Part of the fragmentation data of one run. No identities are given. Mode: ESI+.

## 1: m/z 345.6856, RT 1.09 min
84.037 18
84.071 100
85.021 20
86.087 21
110.062 29
116.064 37
129.096 37
130.079 22
134.035 16
136.069 17
144.090 18
172.112 19
175.098 19
205.093 24
224.172 30
249.058 17
323.179 22
343.231 27

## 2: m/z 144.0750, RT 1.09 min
84.951 10
111.000 4
115.046 9
116.962 3
117.061 5
127.031 4
127.051 5
142.057 4
144.074 100

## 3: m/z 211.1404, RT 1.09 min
84.947 4
86.086 11
98.054 9
110.991 5
115.088 4
124.046 4
138.121 4
141.095 4
147.022 4
148.094 3
148.110 4
154.069 6
166.121 5
171.114 8
183.152 6
184.151 4
185.103 4
211.142 100

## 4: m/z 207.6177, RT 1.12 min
84.035 72
85.027 6
86.088 56
98.054 5
102.047 5
115.081 17
121.078 5
130.043 100
141.103 7
143.113 36
143.986 10
147.070 11
166.117 9
167.122 5
171.104 5
178.060 6
185.039 7
206.114 5

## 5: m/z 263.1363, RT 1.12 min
86.089 18
91.048 16
120.062 7
120.079 12
130.080 4
147.097 4
157.125 11
171.118 6
175.083 28
203.076 12
204.064 4
226.036 4
227.138 6
229.064 6
244.163 16
245.089 48
246.091 15
263.137 100

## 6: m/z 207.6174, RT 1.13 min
84.034 47
85.040 16
86.089 37
101.064 10
102.047 7
102.074 9
106.066 7
107.122 10
115.081 23
118.068 8
121.083 7
130.044 100
143.112 44
147.071 12
151.096 7
171.109 19
189.069 14
204.080 8

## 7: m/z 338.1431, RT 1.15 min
84.035 100
85.020 15
102.047 51
116.060 15
130.045 23
148.054 70
173.087 13
185.089 21
187.104 20
197.090 12
199.068 42
207.097 13
217.079 28
245.077 58
246.074 14
298.134 14
312.154 13
326.141 13

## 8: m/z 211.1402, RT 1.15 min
86.074 6
86.087 14
98.052 8
110.071 7
114.088 7
124.071 6
137.066 8
138.121 10
142.088 6
143.991 5
150.121 7
154.073 6
155.167 9
157.062 8
166.123 6
174.976 6
198.247 8
211.140 100

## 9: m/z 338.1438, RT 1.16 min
84.035 97
85.038 15
88.031 19
102.046 100
116.061 25
130.040 42
148.057 60
157.092 38
181.057 31
185.084 22
199.067 54
207.104 30
217.076 46
227.063 20
245.071 74
298.140 30
311.122 16
314.127 16

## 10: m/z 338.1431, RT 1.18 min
84.034 82
102.048 100
130.045 75
148.056 57
157.094 41
167.078 25
180.068 18
185.086 22
198.088 21
199.065 23
217.083 26
218.087 21
219.083 18
227.058 25
245.072 67
298.136 30
311.131 37
314.135 26

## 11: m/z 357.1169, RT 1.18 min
84.037 38
102.042 16
130.045 17
139.997 17
169.987 14
187.102 16
211.111 14
230.092 19
293.096 17
313.122 22
325.106 17
326.100 16
326.705 17
332.096 15
340.119 21
348.110 100
349.124 16
357.116 39

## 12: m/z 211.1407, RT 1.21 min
84.951 3
86.088 11
98.053 9
114.085 4
136.069 4
143.989 3
153.060 3
154.065 5
154.087 3
155.148 6
182.136 3
183.149 18
184.150 2
198.034 4
208.759 3
209.212 3
211.139 100

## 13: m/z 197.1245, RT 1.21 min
91.043 4
100.066 6
116.988 6
123.086 5
124.105 8
126.083 4
140.943 5
144.959 5
146.024 5
153.038 5
154.068 12
157.991 5
169.125 7
170.107 4
170.139 5
171.144 7
184.806 4
197.125 100

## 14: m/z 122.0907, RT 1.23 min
79.046 6
81.025 4
81.048 2
95.039 3
96.980 4
102.028 3
103.049 11
105.035 3
105.063 100
105.956 3
106.067 6
122.089 11

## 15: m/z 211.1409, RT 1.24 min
84.952 2
86.087 5
98.053 10
110.043 3
114.087 7
138.123 11
150.053 3
154.071 5
155.149 3
183.148 4
184.138 2
187.025 3
188.927 3
195.004 3
206.021 3
211.143 100

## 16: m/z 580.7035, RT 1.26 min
84.033 27
85.042 23
101.064 25
130.048 32
147.071 100
201.124 48
209.048 19
244.087 22
244.123 24
245.129 26
262.098 74
263.108 23
315.016 17
401.997 20
420.699 19
427.172 17
485.052 23
571.227 18

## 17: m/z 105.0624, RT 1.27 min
79.045 14
103.049 13
105.062 100

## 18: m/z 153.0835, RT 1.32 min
80.040 8
84.953 10
110.052 5
119.010 11
121.059 9
134.008 9
134.937 8
135.097 14
137.075 7
139.042 9
142.957 8
153.085 100

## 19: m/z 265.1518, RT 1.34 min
86.086 5
103.048 9
105.064 5
120.075 100
121.081 10
126.087 5
127.032 6
128.981 5
147.100 7
157.128 10
176.076 5
201.085 5
202.114 5
219.145 8
224.063 4
229.100 4
235.151 5
265.154 18

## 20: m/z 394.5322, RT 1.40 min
83.054 23
84.036 85
85.033 22
102.047 38
110.065 58
129.099 25
130.046 38
148.055 83
159.091 23
178.129 23
223.152 60
224.162 33
246.119 38
274.119 34
361.195 19
368.186 17
376.189 100
376.688 26

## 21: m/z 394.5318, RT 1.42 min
84.036 36
84.072 39
86.085 27
102.047 44
110.063 100
120.074 20
129.096 25
130.042 32
133.080 20
148.057 62
178.131 27
187.081 20
189.083 22
223.151 35
227.104 20
251.150 20
361.175 26
376.188 43

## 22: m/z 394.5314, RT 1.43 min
84.037 68
84.070 33
102.047 83
110.064 76
120.074 34
126.048 22
129.100 27
130.043 43
148.055 100
178.132 65
185.089 33
219.150 21
223.152 63
251.149 22
362.194 24
376.188 72
380.221 20
392.207 19

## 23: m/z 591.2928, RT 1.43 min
86.089 12
110.066 40
129.098 11
178.130 13
202.048 14
219.073 11
223.154 30
245.077 10
245.114 15
251.144 24
262.116 10
332.142 59
348.122 21
376.170 12
411.736 9
463.144 14
582.295 9
591.296 100

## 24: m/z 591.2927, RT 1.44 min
86.087 29
110.063 29
127.079 11
138.050 29
148.056 12
155.074 11
178.132 17
185.090 16
213.083 11
219.084 24
223.151 14
245.111 24
332.141 35
376.165 11
463.148 23
530.245 15
573.782 12
591.299 100

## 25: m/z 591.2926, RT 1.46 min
102.049 11
110.061 12
138.048 34
155.075 20
157.099 11
178.131 16
202.048 17
219.074 31
223.155 30
245.111 20
251.144 16
332.140 49
348.124 12
376.166 22
425.722 10
463.153 20
474.247 9
591.294 100

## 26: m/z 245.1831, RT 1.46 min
84.071 5
85.021 4
86.088 100
87.088 4
120.078 3
121.079 4
129.095 5
130.951 2
132.096 5
153.065 5
154.064 9
155.164 4
172.097 4
187.934 4
196.984 5
200.997 6
233.112 5
245.182 24

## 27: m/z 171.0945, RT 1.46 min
84.949 12
86.089 7
95.074 6
123.071 8
124.066 4
124.995 6
139.034 8
148.017 17
162.005 7
171.095 100

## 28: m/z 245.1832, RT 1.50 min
84.073 4
86.088 100
130.080 3
130.994 3
132.094 8
198.134 2
199.178 3
228.758 2
245.181 17

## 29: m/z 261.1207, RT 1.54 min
91.047 1
98.052 5
107.042 14
113.064 3
119.041 2
136.070 33
137.073 2
147.039 1
148.039 1
154.069 7
155.075 12
156.081 1
188.101 1
216.100 1
233.126 5
234.125 1
261.120 100

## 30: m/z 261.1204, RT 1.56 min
91.045 2
98.053 6
107.041 15
113.064 3
119.042 2
136.069 34
137.073 4
147.038 2
153.061 2
154.068 5
155.076 10
188.102 1
219.106 1
233.125 7
234.128 1
261.120 100

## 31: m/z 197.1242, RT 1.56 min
98.052 2
100.068 2
107.028 1
120.953 1
124.106 2
141.132 2
152.106 1
153.061 1
154.067 10
168.046 1
169.127 8
170.130 1
180.099 1
197.124 100

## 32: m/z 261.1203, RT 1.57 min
98.053 6
107.041 13
119.042 3
136.070 34
137.072 4
147.039 2
153.060 1
154.068 6
155.076 11
156.081 1
188.103 1
219.106 2
233.127 4
234.127 1
237.117 1
244.165 1
261.120 100

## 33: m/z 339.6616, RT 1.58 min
86.088 28
130.042 24
153.061 17
190.054 53
217.064 17
223.059 15
235.079 81
244.125 46
245.020 14
267.045 17
271.058 18
299.091 18
304.101 31
315.059 100
316.065 30
317.101 30
322.111 24
326.186 18

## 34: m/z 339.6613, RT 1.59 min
84.037 18
162.067 17
165.077 23
172.044 15
190.058 15
227.010 23
227.095 18
235.081 41
244.124 33
271.070 23
291.694 16
299.090 18
315.062 100
316.064 27
317.104 22
318.105 17
322.106 21
323.115 18

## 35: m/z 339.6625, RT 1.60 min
102.964 12
156.038 9
189.065 13
197.127 15
207.087 14
208.994 15
226.975 9
228.100 9
235.082 44
240.050 8
245.018 18
271.077 12
285.049 9
299.111 9
315.062 100
316.053 13
322.123 18
323.122 12

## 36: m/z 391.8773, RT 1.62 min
84.073 53
86.087 58
120.077 14
129.094 38
130.048 27
132.081 12
148.052 26
171.106 11
197.123 100
199.107 12
217.113 29
226.118 12
244.126 69
314.060 11
317.098 12
335.679 13
349.185 12
376.180 19

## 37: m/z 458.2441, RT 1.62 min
84.071 28
86.088 65
171.102 12
185.161 17
203.100 100
223.103 13
243.150 12
244.051 13
244.127 27
261.142 13
277.114 12
316.132 14
333.161 15
371.959 13
373.172 17
391.730 12
454.223 17
458.245 19

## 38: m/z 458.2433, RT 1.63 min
84.069 9
86.089 62
110.058 14
120.071 9
129.101 9
170.050 11
195.110 10
203.100 100
204.105 20
242.145 23
244.120 12
245.085 15
284.860 9
343.206 10
344.156 11
368.173 8
391.725 12
452.695 10

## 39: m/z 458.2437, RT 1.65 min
84.072 50
86.089 22
129.095 15
201.109 13
203.099 100
204.101 13
210.119 14
229.153 14
240.127 18
245.108 12
268.123 15
318.116 12
324.229 14
341.255 12
357.197 12
360.687 13
456.270 14
456.321 42

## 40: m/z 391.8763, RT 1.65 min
84.071 53
86.087 40
102.049 24
110.068 19
112.098 13
120.066 21
129.096 29
133.078 13
199.105 20
203.099 14
217.117 30
244.123 100
254.079 21
266.141 13
274.823 13
344.194 12
380.218 16
385.890 15

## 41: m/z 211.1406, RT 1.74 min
83.024 3
86.046 4
86.090 7
99.937 12
114.086 6
139.124 6
154.068 15
155.150 2
156.075 5
157.072 2
157.103 3
168.068 2
171.029 3
183.141 14
211.141 100

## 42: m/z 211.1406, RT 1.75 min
84.951 3
86.088 24
98.058 10
110.063 4
126.123 3
137.066 4
138.123 5
164.121 3
165.100 3
166.115 4
166.162 4
174.978 5
176.979 2
185.158 4
186.973 5
189.084 3
207.047 6
211.140 100

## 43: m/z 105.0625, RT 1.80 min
77.029 18
79.045 8
103.046 15
105.062 100

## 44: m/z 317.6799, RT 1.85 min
84.073 34
86.087 16
116.065 16
129.095 38
130.042 17
130.080 11
136.070 100
147.073 16
148.055 29
159.105 18
171.095 79
187.103 15
227.095 16
227.117 19
244.125 48
244.164 36
286.165 54
292.163 24

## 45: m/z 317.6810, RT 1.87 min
84.072 21
102.047 16
129.096 56
130.045 15
136.070 100
147.038 13
147.071 22
148.056 13
159.108 22
171.095 41
199.110 13
227.099 25
244.127 52
244.164 24
256.161 20
286.165 28
292.165 30
317.683 16

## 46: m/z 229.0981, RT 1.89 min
84.038 4
88.033 5
96.015 5
98.074 5
115.004 4
116.069 6
125.066 29
126.075 8
128.932 4
129.101 6
146.963 7
153.098 21
174.091 5
181.093 100
182.100 8
187.046 5
212.035 7
229.098 62

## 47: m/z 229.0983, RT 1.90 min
84.033 3
88.033 2
104.043 2
116.064 2
118.933 2
125.065 29
128.059 2
128.947 2
146.952 2
153.095 8
181.094 100
182.096 9
229.098 65

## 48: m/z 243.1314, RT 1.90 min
84.036 38
86.076 5
86.090 14
127.035 4
129.062 5
136.077 5
164.083 5
169.130 10
182.112 5
197.125 100
198.124 17
200.956 5
202.062 5
206.096 7
210.062 6
225.126 27
226.115 9
227.119 5

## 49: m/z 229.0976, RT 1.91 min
84.037 4
104.043 3
118.963 2
125.064 20
153.096 8
181.031 2
181.094 100
182.096 4
204.964 4
229.097 38

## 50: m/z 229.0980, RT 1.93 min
84.040 4
84.075 6
86.050 4
91.046 4
125.063 40
126.051 4
129.084 4
132.102 4
148.970 5
153.095 18
154.104 4
158.956 5
161.048 4
181.092 100
204.963 4
212.024 4
222.039 4
229.097 57

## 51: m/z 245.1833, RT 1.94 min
86.087 100
120.077 15
121.080 4
130.049 6
132.098 12
137.069 5
149.068 3
167.973 6
185.133 8
198.081 4
199.167 5
205.035 7
210.052 9
213.071 6
225.124 5
239.029 3

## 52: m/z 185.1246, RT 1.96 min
84.955 4
86.088 31
87.090 5
97.058 4
99.942 4
112.105 14
114.084 8
140.100 13
142.958 3
143.982 3
145.927 3
153.047 4
157.114 4
157.132 6
160.968 3
161.973 4
170.070 3
185.124 100

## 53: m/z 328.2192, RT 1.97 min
84.070 4
86.087 36
87.092 9
116.032 4
116.063 100
117.066 6
121.095 4
129.106 6
183.990 5
185.159 98
185.995 4
186.162 4
212.097 5
213.154 48
214.160 5
229.150 6
285.272 4
303.069 8

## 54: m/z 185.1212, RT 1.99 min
84.069 3
86.088 38
112.102 9
119.023 4
120.950 4
128.937 3
128.982 3
140.101 14
142.948 3
143.956 4
147.042 4
149.972 3
157.125 14
160.972 4
161.960 5
162.001 3
181.941 3
185.121 100

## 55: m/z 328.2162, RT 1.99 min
84.036 4
84.070 5
86.062 5
86.086 30
116.062 95
117.064 6
121.075 4
157.124 4
166.083 3
185.158 100
186.163 8
213.155 43
214.158 10
229.150 5
253.996 3
263.114 4
288.135 4
289.104 3

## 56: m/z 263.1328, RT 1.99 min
83.040 8
116.061 54
120.074 100
121.079 14
126.041 8
130.081 8
147.105 8
157.129 7
158.120 9
162.000 9
191.097 7
218.118 8
225.009 9
230.124 8
236.991 9
244.158 15
251.009 7
263.133 32

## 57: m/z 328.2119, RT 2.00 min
86.086 50
87.086 2
97.017 3
116.061 98
117.061 5
118.065 3
185.156 100
186.158 20
213.151 51
214.153 10
229.147 8
282.979 2
328.211 2

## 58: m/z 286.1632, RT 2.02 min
84.056 10
86.080 10
96.064 11
106.038 10
115.051 12
116.060 100
117.062 10
143.112 32
170.043 12
176.995 13
204.893 11
206.900 10
209.119 10
236.084 10
252.118 10
257.137 12
264.132 11
265.136 12

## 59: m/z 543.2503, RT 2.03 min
84.031 3
129.054 2
148.047 5
226.104 16
241.063 4
244.112 6
258.087 2
259.076 5
276.106 6
341.137 2
355.140 2
356.119 3
373.152 100
374.158 19
525.238 2
543.253 3

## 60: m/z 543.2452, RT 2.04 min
115.074 4
143.106 2
147.065 3
148.047 4
198.111 3
226.101 16
227.103 2
241.065 2
244.114 4
258.088 3
259.072 5
276.101 4
356.113 4
373.148 100
374.153 20
543.245 5

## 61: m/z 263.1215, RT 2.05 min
84.032 6
86.083 19
115.068 6
116.055 59
117.061 8
119.031 7
120.067 100
121.066 7
130.034 6
142.989 7
152.915 6
157.123 12
166.047 7
171.992 7
186.086 7
219.067 9
226.100 7
230.919 6

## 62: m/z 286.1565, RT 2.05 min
86.082 45
110.058 10
116.058 100
130.083 10
133.071 9
143.108 18
158.073 8
168.905 9
206.099 9
222.105 9
240.249 13
241.079 12
247.102 11
257.132 25
269.070 13
271.103 20
274.136 9
280.151 8

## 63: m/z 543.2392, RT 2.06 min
115.071 11
116.056 3
143.102 5
198.107 4
226.099 14
226.134 3
230.101 3
241.060 3
244.110 15
258.082 4
259.070 4
276.097 3
356.123 9
373.145 100
374.145 22
375.149 3
396.198 3
487.222 3

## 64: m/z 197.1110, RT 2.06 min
123.037 4
124.985 5
131.925 5
138.048 6
141.124 12
152.079 6
154.058 7
154.106 5
155.059 8
167.957 5
169.119 16
172.936 5
173.038 10
174.964 8
180.083 7
181.160 4
195.007 8
197.111 100

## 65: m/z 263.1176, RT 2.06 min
110.059 7
116.055 44
120.066 100
126.037 5
130.075 7
157.113 13
176.004 6
178.108 7
199.121 5
219.103 5
228.052 6
244.061 9
244.151 20
245.147 13
250.079 10
251.062 13
252.079 6
263.117 21

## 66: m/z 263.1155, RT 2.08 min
84.066 10
93.059 5
116.055 57
117.059 17
120.064 100
121.073 8
133.969 5
157.119 10
163.004 5
177.022 5
188.063 6
201.020 7
235.060 5
243.075 6
244.140 5
245.070 5
251.057 14
263.118 26

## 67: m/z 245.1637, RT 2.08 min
85.979 4
86.081 100
116.051 3
120.061 13
121.076 5
130.030 4
132.081 5
149.089 5
154.058 8
166.046 3
176.021 5
181.235 3
199.157 4
200.085 3
211.075 3
217.124 3
227.094 6
245.163 11

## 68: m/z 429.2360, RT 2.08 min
84.026 5
86.080 39
183.138 5
199.156 11
203.084 100
204.090 14
217.093 9
218.101 6
227.151 16
237.926 7
243.974 4
251.076 5
252.037 5
285.168 6
289.962 5
300.095 4
319.132 6
325.972 6

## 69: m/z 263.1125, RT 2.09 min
102.038 8
103.037 9
110.055 5
116.029 5
116.054 74
117.061 5
120.063 100
121.063 10
130.057 5
157.111 22
158.122 5
199.089 5
204.043 6
213.065 5
237.004 6
244.137 9
245.142 5
263.109 38

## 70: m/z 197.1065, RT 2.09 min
84.050 6
100.059 3
101.060 6
115.954 3
117.921 5
124.095 3
125.959 5
150.095 5
154.052 17
169.113 20
169.972 4
173.059 5
174.931 6
180.086 4
182.038 5
195.089 4
197.107 100

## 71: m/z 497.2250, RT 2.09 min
127.069 14
128.070 3
129.084 2
133.046 3
155.063 18
213.063 5
230.090 100
231.095 5
232.103 3
240.148 7
242.159 2
250.133 3
268.138 4
338.071 3
343.161 2
365.185 2
451.218 2
497.226 13

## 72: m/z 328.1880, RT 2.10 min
86.079 36
87.083 2
116.052 100
117.055 8
120.063 3
157.148 2
183.131 4
185.142 92
186.145 9
211.120 4
213.135 51
214.137 6
229.130 7

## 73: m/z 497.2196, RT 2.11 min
86.079 6
104.033 4
127.067 36
155.060 31
156.068 5
159.070 3
160.022 4
213.065 5
230.087 100
231.088 15
240.150 3
266.116 4
343.016 3
343.159 3
344.153 7
365.178 4
419.459 4
497.220 16

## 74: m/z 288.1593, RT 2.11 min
86.080 100
87.083 5
116.049 9
118.071 6
120.064 5
129.085 54
130.047 7
143.099 25
144.103 5
146.177 6
154.042 6
157.076 19
158.081 7
171.093 39
175.095 8
211.123 7
280.971 5
288.160 10

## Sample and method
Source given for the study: Homo sapiens
MS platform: maXis
Sample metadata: strain: Enterococcus faecalis TX2137; extract: SPE, 100% methanol elution; material: culture supernatant; method: C18 reverse phase, positive ESI, maXis Impact HD; setting: aerobic; medium: tryptic soy broth
Data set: HMP cultures full set
Tags: bacteria, cultures, gut
Repository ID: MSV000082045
